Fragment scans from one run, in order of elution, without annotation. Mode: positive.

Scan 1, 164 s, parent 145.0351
mz|intensity
54.066|5
57.917|5
75.027|6
84.960|75
85.964|27
86.993|7
93.037|6
102.971|11
105.004|8
106.884|5
107.048|5
121.967|11
122.020|100

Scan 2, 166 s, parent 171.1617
mz|intensity
72.081|5
88.953|4
89.072|2
112.007|4
113.108|100
130.017|15
148.028|2
171.161|18

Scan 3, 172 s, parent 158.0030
mz|intensity
78.998|8
97.008|23
106.992|80
111.969|23
125.003|100
129.979|7
139.963|8
140.981|6

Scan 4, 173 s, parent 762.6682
mz|intensity
61.949|3
114.884|3
122.925|100
124.922|3
150.043|3
190.912|23
206.886|66
274.873|40
290.847|37
358.833|5
415.060|3
426.822|7
438.237|3
559.332|3

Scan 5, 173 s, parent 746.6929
mz|intensity
122.925|100
190.912|22
206.886|45
258.899|9
274.873|54
290.847|25
327.276|4
358.834|4
410.849|5
426.821|8
562.040|4

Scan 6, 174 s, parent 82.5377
mz|intensity
57.038|4
62.025|38
71.030|100
80.035|6

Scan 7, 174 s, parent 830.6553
mz|intensity
74.075|5
91.925|5
122.925|100
190.912|21
206.886|47
258.899|13
274.873|65
290.848|32
358.835|10
395.485|5
417.427|5
423.364|6
426.822|8

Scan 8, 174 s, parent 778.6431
mz|intensity
58.941|4
122.925|100
124.923|8
138.985|4
190.912|13
195.891|5
206.886|85
274.873|25
290.847|66
325.752|5
358.834|7
437.498|4
442.796|10
471.492|5

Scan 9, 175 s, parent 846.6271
mz|intensity
122.925|100
159.802|5
178.166|5
190.912|14
206.886|73
220.822|5
231.810|5
274.873|37
290.847|47
306.203|5
358.835|6
374.808|5
426.820|5
442.795|9

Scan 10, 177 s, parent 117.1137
mz|intensity
58.029|80
59.061|100
75.922|19
99.056|74

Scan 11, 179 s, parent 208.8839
mz|intensity
59.061|3
72.045|4
88.944|3
89.107|3
122.925|24
124.923|64
135.982|8
153.992|100
157.999|3
173.074|4
191.788|3
192.069|10
192.222|3
202.222|3

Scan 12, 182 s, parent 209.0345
mz|intensity
55.080|3
59.061|4
72.045|4
120.047|4
122.925|5
124.923|14
135.982|8
138.059|3
153.993|100
163.988|3
173.074|7
192.069|10
205.851|3
209.035|34

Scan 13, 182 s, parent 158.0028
mz|intensity
52.976|5
71.963|4
78.998|10
84.960|10
94.078|5
95.974|6
97.008|25
106.992|64
111.969|35
125.003|100
129.979|7

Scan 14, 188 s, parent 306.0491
mz|intensity
76.959|8
150.875|6
157.951|7
158.997|9
172.926|7
185.092|9
187.097|10
219.018|33
237.028|100
255.038|35
264.904|20
265.023|65
283.034|60
288.145|19

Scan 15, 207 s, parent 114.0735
mz|intensity
72.938|93
73.047|78
79.055|5
90.948|24
91.058|100

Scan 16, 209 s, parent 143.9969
mz|intensity
56.900|6
58.916|7
72.018|6
84.960|53
98.013|7
98.061|100
102.971|8
116.972|11
121.008|11

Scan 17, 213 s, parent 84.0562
mz|intensity
56.050|12
63.055|6
65.035|6
76.031|6
84.056|100

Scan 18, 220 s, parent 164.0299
mz|intensity
60.045|11
100.025|5
102.055|4
118.035|16
118.050|5
123.003|7
128.019|22
131.975|9
140.030|6
141.014|7
146.030|100
150.014|6
162.035|22
164.030|9

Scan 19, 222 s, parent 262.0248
mz|intensity
84.960|26
131.974|17
143.997|100
148.977|14
162.007|90
166.988|13
174.976|7
174.993|18
175.000|5
180.018|7
193.003|69
202.988|34
203.034|18
206.019|7

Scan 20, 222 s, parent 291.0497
mz|intensity
97.992|20
116.002|15
157.035|16
172.976|37
185.042|19
187.058|42
190.986|49
208.997|36
214.002|100
229.019|25
232.013|100
250.024|36
273.009|16
273.058|80

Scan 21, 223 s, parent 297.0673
mz|intensity
60.045|3
140.030|6
148.035|3
165.966|2
166.046|100
178.010|4
192.025|27
196.020|4
210.035|3
219.948|3
220.019|4
238.030|12
279.232|2

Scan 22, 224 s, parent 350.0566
mz|intensity
129.040|16
157.034|23
173.030|18
183.014|11
201.024|33
211.009|9
214.002|12
229.019|72
232.013|18
234.123|9
250.022|10
273.009|52
291.020|100
332.067|18

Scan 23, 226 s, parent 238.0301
mz|intensity
60.045|3
122.019|3
140.030|16
148.035|3
166.046|100
176.972|3
178.009|7
190.003|4
192.025|7
196.020|9
208.014|10
210.010|5
220.020|3
220.081|4

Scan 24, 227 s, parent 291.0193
mz|intensity
97.992|21
157.035|25
172.976|36
187.058|19
190.987|51
201.025|21
208.997|34
214.002|98
229.020|31
232.013|100
250.024|32
273.009|24
273.058|58
291.020|16

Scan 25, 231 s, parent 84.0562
mz|intensity
56.050|12
84.056|100

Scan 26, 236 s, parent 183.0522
mz|intensity
56.943|4
72.938|12
90.948|4
97.969|21
113.964|100
131.974|21
141.959|37
142.026|6
159.969|26
181.057|4
183.052|7

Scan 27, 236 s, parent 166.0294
mz|intensity
60.045|4
88.953|14
89.008|4
98.975|4
111.003|5
120.008|12
130.017|4
134.005|6
138.034|6
140.030|7
142.967|19
148.019|83
148.027|15
166.029|100

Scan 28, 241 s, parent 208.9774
mz|intensity
72.045|11
107.930|4
120.048|7
138.058|4
140.030|3
149.941|73
167.951|100
168.025|5
173.074|12
181.057|13
185.962|3
190.987|10
191.085|8
192.069|25

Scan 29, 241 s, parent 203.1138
mz|intensity
59.061|23
84.960|100
97.992|10
102.971|9
116.002|9
131.974|8
133.975|46
143.997|98
151.985|7
161.969|6
162.008|94
179.980|8
180.018|7
184.970|15

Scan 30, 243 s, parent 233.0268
mz|intensity
88.039|6
189.062|18
201.008|8
233.026|100

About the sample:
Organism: Gossypium
Mass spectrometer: Q Exactive
Preparation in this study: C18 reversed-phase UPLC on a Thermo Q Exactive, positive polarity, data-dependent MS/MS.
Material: cotton leaves
Method: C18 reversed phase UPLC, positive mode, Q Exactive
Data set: Massive Cotton pos gutcontent faeces
Repository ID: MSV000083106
